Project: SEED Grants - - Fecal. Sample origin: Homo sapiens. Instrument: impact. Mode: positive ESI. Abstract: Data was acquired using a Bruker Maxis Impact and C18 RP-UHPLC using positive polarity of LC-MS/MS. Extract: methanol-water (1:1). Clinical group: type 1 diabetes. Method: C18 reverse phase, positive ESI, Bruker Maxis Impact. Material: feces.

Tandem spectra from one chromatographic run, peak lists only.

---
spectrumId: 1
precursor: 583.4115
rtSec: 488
mz_values: [123.0866,214.1520,267.1652,443.2647,519.2766,580.4060,580.4477,580.8987,581.4258,583.4128]
intensity_values: [0.6,0.7,1.3,1.1,1.1,1.0,1.4,1.5,3.0,100.0]

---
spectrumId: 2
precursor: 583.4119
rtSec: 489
mz_values: [117.0950,163.1185,214.1533,267.1683,337.1127,580.4008,580.9017,581.4154,581.8777,583.4122]
intensity_values: [0.9,0.8,1.3,1.0,0.8,2.1,1.1,4.5,0.8,100.0]

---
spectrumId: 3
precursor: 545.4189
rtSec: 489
mz_values: [233.0854,284.1359,337.1169,338.1174,542.3783,542.4204,543.3145,543.3940,543.4708,545.4183]
intensity_values: [1.9,2.9,13.6,4.6,1.8,3.7,2.5,12.6,2.1,100.0]

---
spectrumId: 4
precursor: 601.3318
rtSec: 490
mz_values: [179.0748,259.0425,315.1078,316.1094,471.1944,499.2608,527.2543,545.2632,599.4301,601.3292]
intensity_values: [11.3,19.0,39.6,4.7,9.6,10.6,13.7,14.5,23.6,100.0]

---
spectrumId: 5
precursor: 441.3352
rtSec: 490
mz_values: [95.0890,133.1055,203.1525,337.2176,341.2992,439.3172,441.3341]
intensity_values: [4.7,4.0,3.6,4.4,4.0,6.3,100.0]

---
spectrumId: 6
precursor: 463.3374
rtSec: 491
mz_values: [293.1492,443.3599,460.3556,461.3384,463.3355]
intensity_values: [4.7,3.5,2.6,87.0,100.0]

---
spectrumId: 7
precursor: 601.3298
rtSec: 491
mz_values: [179.0741,259.0431,315.1073,316.1098,471.1908,499.2608,527.2542,545.2654,599.4329,601.3303]
intensity_values: [15.7,17.3,45.2,5.9,9.7,13.4,16.0,16.1,6.7,100.0]

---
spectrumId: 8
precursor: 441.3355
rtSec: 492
mz_values: [95.0869,123.1216,135.1196,179.0737,285.1948,339.2354,423.3380,424.3612,439.3378,441.3337]
intensity_values: [3.3,3.2,3.5,3.5,4.6,3.8,20.1,4.1,7.8,100.0]

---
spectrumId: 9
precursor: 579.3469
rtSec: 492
mz_values: [180.9962,199.0060,219.0113,235.0084,237.0606,244.9926,263.0043,264.0065,319.0680,577.4234]
intensity_values: [41.7,9.8,8.4,35.4,7.8,17.8,100.0,15.9,12.2,7.6]

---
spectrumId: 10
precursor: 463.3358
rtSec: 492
mz_values: [137.0651,145.0738,149.1006,165.0972,177.0976,199.0290,205.1261,460.3373,461.3375,463.3325]
intensity_values: [2.3,2.3,2.4,10.9,2.1,2.3,2.6,2.1,37.8,100.0]

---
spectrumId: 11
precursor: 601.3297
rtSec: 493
mz_values: [179.0740,259.0425,315.1074,316.1108,471.1905,499.2589,527.2546,545.2656,546.2711,601.3300]
intensity_values: [15.9,18.1,42.7,6.1,10.7,12.4,17.3,17.7,5.5,100.0]

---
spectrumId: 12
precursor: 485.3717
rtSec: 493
mz_values: [107.0539,423.3421,441.2614,443.3294,482.2978,482.3484,482.3952,483.3203,483.3824,485.3710]
intensity_values: [1.4,1.5,2.0,1.8,8.0,1.7,2.6,2.5,10.5,100.0]

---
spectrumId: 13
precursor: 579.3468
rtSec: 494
mz_values: [162.9854,180.9962,199.0061,235.0083,237.0598,244.9926,263.0040,264.0078,319.0665,449.2070]
intensity_values: [10.1,40.9,11.5,38.1,9.8,21.0,100.0,9.4,13.7,8.8]

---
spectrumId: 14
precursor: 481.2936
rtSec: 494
mz_values: [423.2098,425.2288,441.2639,443.3241,463.3425,478.3531,479.2760,479.3536,479.4256,481.2914]
intensity_values: [18.0,10.7,5.7,5.7,5.5,5.4,25.6,13.0,9.5,100.0]

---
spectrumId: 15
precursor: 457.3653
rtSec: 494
mz_values: [109.1043,119.0890,127.0450,199.0320,341.2940,454.3448,454.4060,455.3498,457.3646]
intensity_values: [2.5,2.4,2.5,11.7,4.2,5.2,3.2,9.7,100.0]

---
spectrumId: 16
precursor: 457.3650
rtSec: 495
mz_values: [123.1200,127.0427,199.0304,418.3486,437.3491,454.3591,455.3538,457.3624]
intensity_values: [3.3,2.7,7.8,2.7,2.6,3.3,15.7,100.0]

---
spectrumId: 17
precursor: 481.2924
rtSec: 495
mz_values: [345.2510,367.1477,423.2151,425.2314,463.3349,465.3268,479.2811,479.3589,479.4289,481.2917]
intensity_values: [11.6,6.6,22.2,9.7,7.2,6.4,54.9,30.3,8.4,100.0]

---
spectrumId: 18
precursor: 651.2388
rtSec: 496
mz_values: [281.1454,337.1158,338.1190,648.4731,649.4468]
intensity_values: [15.9,100.0,21.8,3.8,5.2]

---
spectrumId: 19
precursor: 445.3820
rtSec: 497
mz_values: [107.0888,165.0979,191.1123,287.2094,389.1797,409.3569,427.3710,428.3741,442.3382,443.3464]
intensity_values: [6.9,13.0,9.4,11.9,7.8,9.2,15.7,8.6,15.6,100.0]

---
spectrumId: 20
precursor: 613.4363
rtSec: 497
mz_values: [315.1046,317.1769,425.3455,609.9255,610.4302,610.9053,611.3486,611.4213,611.4562,613.4411]
intensity_values: [3.1,2.2,1.6,4.0,5.1,1.7,2.6,6.1,6.4,100.0]

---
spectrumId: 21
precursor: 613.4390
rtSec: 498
mz_values: [269.1490,315.1073,317.1812,389.1862,561.2649,609.9286,610.4358,610.9310,611.4379,613.4424]
intensity_values: [2.8,4.2,2.7,2.7,2.8,2.7,6.8,2.7,7.5,100.0]

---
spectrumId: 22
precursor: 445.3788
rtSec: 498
mz_values: [95.0910,179.0730,191.1155,287.2110,389.1822,409.3548,427.3723,429.3903,442.3326,443.3465]
intensity_values: [6.5,9.8,8.6,16.3,8.3,9.1,15.5,6.6,12.9,100.0]

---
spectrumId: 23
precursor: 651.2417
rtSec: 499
mz_values: [281.1453,337.1159,338.1204,648.4400,648.4841,649.4669]
intensity_values: [10.4,100.0,19.5,3.6,4.5,6.8]

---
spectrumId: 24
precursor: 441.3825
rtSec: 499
mz_values: [121.1049,133.1068,147.1220,149.1371,161.1356,175.1544,405.3652,423.3810,439.2924,439.3347]
intensity_values: [15.3,12.6,15.7,19.0,13.8,12.2,17.6,12.2,13.3,100.0]

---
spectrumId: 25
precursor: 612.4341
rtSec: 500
mz_values: [179.0764,259.0523,269.1462,317.1836,608.9252,609.4312,609.9271,610.4454,610.9020,612.4323]
intensity_values: [1.2,1.4,1.3,1.8,1.5,9.8,4.9,3.5,1.1,100.0]

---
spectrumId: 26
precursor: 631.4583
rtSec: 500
mz_values: [305.1680,321.2471,335.2264,353.2405,589.3625,628.4077,628.4559,628.9346,629.4792,631.4572]
intensity_values: [3.0,1.7,3.2,3.7,2.4,2.6,5.9,2.1,17.4,100.0]

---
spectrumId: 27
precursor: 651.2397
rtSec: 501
mz_values: [281.1459,337.1154,338.1176,647.4926,648.4404,648.4895,648.9520,649.4540,649.4836]
intensity_values: [4.2,100.0,20.8,5.9,5.1,11.5,4.0,6.2,6.3]

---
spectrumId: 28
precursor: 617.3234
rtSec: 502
mz_values: [259.0432,269.1440,315.1058,317.1824,389.1845,540.0221,613.9354,614.4492,615.4524,617.3232]
intensity_values: [13.8,23.8,35.3,14.8,15.8,14.9,13.3,35.0,35.0,100.0]

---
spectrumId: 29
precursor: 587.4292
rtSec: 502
mz_values: [87.0475,261.1425,397.2312,411.3729,519.2802,520.2863,584.4394,585.3212,585.4495,587.4301]
intensity_values: [1.4,2.4,1.8,3.0,3.5,1.4,6.3,1.5,21.8,100.0]

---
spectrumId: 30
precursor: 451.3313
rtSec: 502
mz_values: [173.1297,175.1186,189.1324,407.3514,412.3767,433.3164,448.3203,449.2691,449.3298,451.3332]
intensity_values: [2.9,2.4,2.5,3.3,2.4,6.2,2.8,2.7,14.0,100.0]
